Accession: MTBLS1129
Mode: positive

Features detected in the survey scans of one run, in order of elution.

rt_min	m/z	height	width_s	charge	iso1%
8.25	421.233	2.5e3	81	-	-
8.25	557.419	2.9e3	3	2	66
8.26	557.411	2.5e3	3	2	78
8.27	898.551	7.0e3	17	1	45
8.28	719.629	9.8e3	4	1	41
8.28	383.367	3.3e3	10	-	-
8.28	535.400	2.6e3	3	2	48
8.29	217.104	7.1e3	6	-	-
8.29	354.284	6.3e3	61	-	-
8.29	847.541	3.6e3	16	-	-
8.29	399.249	2.6e3	22	-	-
8.30	336.324	1.3e4	3	1	22
8.30	915.541	7.0e3	17	1	44
8.30	512.502	4.4e3	4	1	31
8.30	516.387	4.2e3	16	-	-
8.30	230.141	2.6e3	15	-	-
8.30	166.107	5.1e3	5	-	-
8.30	236.070	4.9e3	4	-	-
8.31	846.535	8.7e3	20	-	-
8.31	568.428	8.6e3	3	1	36
8.31	808.873	7.3e3	12	-	-
8.31	770.568	4.7e3	14	-	-
8.32	247.167	4.8e3	70	1	16
8.33	218.151	2.7e3	8	-	-
8.34	229.142	8.0e3	9	-	-
8.36	229.139	8.2e3	21	-	-
8.36	166.107	4.5e3	2	-	-
8.36	718.539	3.3e3	24	-	-
8.36	218.148	2.3e3	3	-	-
8.37	740.519	4.7e3	17	-	-
8.37	312.092	3.7e3	4	1	17
8.38	610.576	1.5e4	3	1	35
8.38	341.304	2.7e3	3	-	-
8.39	248.055	3.5e3	47	-	-
8.39	633.149	6.3e3	2	1	51
8.39	371.100	3.3e3	3	1	32
8.39	355.068	2.9e3	3	-	-
8.39	793.560	2.4e3	7	-	-
8.42	236.073	4.8e3	7	-	-
8.42	508.581	2.3e3	5	1	39
